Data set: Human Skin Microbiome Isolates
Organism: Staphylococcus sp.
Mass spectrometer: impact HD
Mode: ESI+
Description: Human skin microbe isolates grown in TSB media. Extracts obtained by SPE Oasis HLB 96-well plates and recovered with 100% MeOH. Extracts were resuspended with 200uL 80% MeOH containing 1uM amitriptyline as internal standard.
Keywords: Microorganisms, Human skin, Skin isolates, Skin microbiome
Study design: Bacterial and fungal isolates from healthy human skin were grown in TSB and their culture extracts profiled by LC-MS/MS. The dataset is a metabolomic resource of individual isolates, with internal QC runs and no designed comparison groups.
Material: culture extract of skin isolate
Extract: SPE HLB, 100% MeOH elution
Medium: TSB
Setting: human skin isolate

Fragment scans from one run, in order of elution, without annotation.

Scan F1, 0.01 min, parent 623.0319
#Product m/z  rel. int.
125.9685  0.039
269.9244  0.046
287.9363  0.046
289.9317  0.073
290.9161  0.051
291.9278  0.042
311.9375  0.036
329.9494  0.042
331.9442  0.127
333.9394  0.044
351.9521  0.089
352.9356  0.036
353.9463  0.044
373.9569  0.047
391.9687  0.038
393.9642  0.255
395.9599  0.040
413.9709  0.155
415.9662  0.137
455.9832  0.224
457.9786  0.068
475.9895  0.248
477.9854  0.406
478.9825  0.037
540.0034  1.000
541.0056  0.096
558.0145  0.309
559.0184  0.037
623.0309  0.840

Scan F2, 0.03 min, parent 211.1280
#Product m/z  rel. int.
70.0357  0.706
72.0155  0.138
86.0694  0.170
92.9939  0.062
98.0341  0.446
98.9492  0.040
104.9864  0.085
110.0373  0.041
112.0021  0.078
112.9672  0.062
114.0300  0.042
114.0671  0.410
116.9883  0.071
118.9925  0.041
123.0001  0.224
123.0650  0.035
125.0473  0.043
126.0559  0.065
127.0641  0.056
130.9801  0.059
135.0003  0.069
137.0195  0.049
137.0494  0.109
138.1064  0.769
141.1143  0.035
153.0455  0.131
154.0531  1.000
155.0580  0.104
155.1343  0.133
156.1189  0.048
166.1037  0.138
167.0026  0.042
183.1306  0.220
187.1092  0.046
194.0989  0.062
211.1279  0.702

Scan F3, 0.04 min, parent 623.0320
#Product m/z  rel. int.
125.9685  0.047
269.9254  0.048
287.9363  0.046
289.9321  0.077
290.9164  0.054
291.9283  0.040
311.9368  0.038
329.9488  0.045
331.9449  0.135
333.9415  0.040
349.9554  0.037
351.9515  0.103
352.9361  0.034
353.9474  0.053
373.9570  0.049
391.9697  0.034
393.9641  0.227
395.9599  0.042
411.9753  0.041
413.9713  0.155
415.9667  0.151
455.9835  0.207
457.9795  0.061
475.9893  0.221
477.9856  0.382
478.9816  0.037
540.0040  1.000
541.0067  0.094
558.0152  0.334
623.0318  0.821

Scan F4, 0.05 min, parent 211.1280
#Product m/z  rel. int.
70.0360  0.620
72.0158  0.080
86.0347  0.032
86.0692  0.138
86.9751  0.052
92.9937  0.115
95.0444  0.033
98.0338  0.374
104.9873  0.098
110.0362  0.091
114.0675  0.399
115.0685  0.035
116.9882  0.051
122.9997  0.139
123.0625  0.037
126.0557  0.066
127.0646  0.132
130.9389  0.058
132.9852  0.062
135.0019  0.140
137.0460  0.037
138.1060  0.783
139.1077  0.092
148.9924  0.064
150.9503  0.065
152.0499  0.044
153.0447  0.121
154.0524  1.000
155.0593  0.052
155.1336  0.205
161.0167  0.031
164.9653  0.041
183.1313  0.305
194.0974  0.068
197.1091  0.065
211.1273  0.681

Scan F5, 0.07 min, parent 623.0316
#Product m/z  rel. int.
269.9245  0.047
287.9356  0.044
289.9317  0.062
290.9160  0.047
291.9272  0.040
311.9372  0.037
329.9485  0.043
331.9443  0.133
333.9415  0.039
351.9515  0.108
352.9369  0.037
353.9475  0.054
373.9566  0.047
391.9683  0.037
393.9644  0.231
395.9606  0.049
413.9706  0.161
415.9665  0.139
455.9827  0.215
457.9788  0.068
475.9898  0.217
477.9856  0.382
478.9844  0.042
540.0040  1.000
541.0068  0.082
558.0141  0.328
623.0316  0.849

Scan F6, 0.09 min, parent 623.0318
#Product m/z  rel. int.
125.9686  0.043
269.9243  0.055
274.9203  0.036
287.9366  0.053
289.9320  0.086
290.9162  0.054
291.9279  0.045
311.9370  0.046
329.9499  0.050
331.9443  0.147
333.9398  0.044
351.9517  0.107
353.9473  0.055
373.9581  0.048
393.9644  0.243
395.9608  0.042
413.9713  0.161
415.9672  0.149
455.9829  0.207
457.9784  0.068
475.9894  0.234
477.9855  0.372
478.9839  0.038
540.0041  1.000
541.0065  0.087
558.0156  0.331
623.0320  0.866

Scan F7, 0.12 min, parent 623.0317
#Product m/z  rel. int.
125.9689  0.038
247.9193  0.036
269.9243  0.048
274.9201  0.036
287.9358  0.043
289.9324  0.089
290.9160  0.055
291.9279  0.043
309.9415  0.038
311.9363  0.039
329.9482  0.048
331.9445  0.139
333.9400  0.046
349.9565  0.035
351.9522  0.094
352.9350  0.039
353.9462  0.051
373.9559  0.051
391.9667  0.037
393.9641  0.262
395.9595  0.047
413.9706  0.164
415.9671  0.142
455.9835  0.216
457.9791  0.075
475.9893  0.263
477.9850  0.397
478.9814  0.040
540.0040  1.000
541.0066  0.085
558.0146  0.350
559.0168  0.034
623.0317  0.872

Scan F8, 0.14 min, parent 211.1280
#Product m/z  rel. int.
70.0360  0.576
72.9084  0.046
86.0699  0.174
92.9926  0.047
98.0335  0.478
104.9862  0.063
109.0617  0.063
110.0368  0.046
112.0042  0.058
114.0669  0.369
116.9896  0.073
122.9995  0.248
125.0460  0.042
127.0627  0.123
130.9783  0.076
132.9864  0.098
135.0007  0.097
137.0480  0.064
138.1055  0.816
139.1075  0.052
140.1234  0.044
148.9897  0.053
150.9463  0.044
152.0497  0.045
153.0446  0.100
154.0528  1.000
155.0598  0.079
155.1328  0.155
161.0203  0.049
164.9644  0.046
166.1035  0.084
183.1307  0.525
194.0978  0.047
197.1107  0.053
209.1118  0.044
211.1271  0.812

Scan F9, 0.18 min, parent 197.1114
#Product m/z  rel. int.
70.0359  0.350
72.0520  0.176
72.9079  0.090
86.9745  0.047
90.9203  0.046
92.9937  0.040
98.0324  0.293
98.9493  0.219
98.9773  0.048
99.0642  0.036
100.0505  0.048
112.0028  0.075
114.9228  0.057
116.9616  0.077
120.9827  0.059
124.0891  0.472
124.9962  0.200
125.0919  0.057
132.9360  0.322
134.9778  0.043
136.9968  0.052
137.0512  0.073
138.9981  0.044
141.1164  0.153
142.9308  0.084
150.9479  0.377
152.0865  0.057
153.0441  0.135
154.0532  1.000
155.0558  0.065
155.9539  0.067
168.9583  0.049
169.1148  0.283
173.9648  0.044
195.0971  0.051
197.1101  0.311

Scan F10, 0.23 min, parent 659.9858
#Product m/z  rel. int.
104.0814  0.067
104.9685  0.135
115.0119  0.064
133.9971  0.129
149.9932  0.189
164.0092  0.170
164.9060  0.240
175.0991  0.116
177.0059  0.199
177.0463  0.157
186.9781  0.295
191.0596  1.000
192.0612  0.138
199.9748  0.079
200.0232  0.271
203.0349  0.132
207.0355  0.087
219.0669  0.624
230.9229  0.120
240.9519  0.110
244.8574  0.161
244.9431  0.199
246.9076  0.188
246.9342  0.083
254.9678  0.136
268.9021  0.147
268.9824  0.142
280.0801  0.106
284.8805  0.112
296.0021  0.110
306.8503  0.076
318.9548  0.077
333.0020  0.084
336.8883  0.070
350.9091  0.175
365.0983  0.617

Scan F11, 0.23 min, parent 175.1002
#Product m/z  rel. int.
70.0360  1.000
82.9709  0.041
84.9888  0.059
86.9829  0.056
100.9830  0.117
103.0001  0.062
112.0609  0.034
115.0002  0.076
116.0470  0.057
118.0620  0.113
118.9956  0.201
121.0132  0.051
130.0766  0.210
133.0158  0.065
137.0066  0.216
151.0229  0.077

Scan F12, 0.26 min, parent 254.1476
#Product m/z  rel. int.
70.0360  0.044
98.0342  0.125
122.0733  0.035
125.0479  0.233
154.0531  0.024
166.1141  0.028
167.0986  0.388
168.1017  0.025
194.1115  0.105
195.0956  1.000
196.0988  0.071
197.1090  0.021
254.1479  0.077
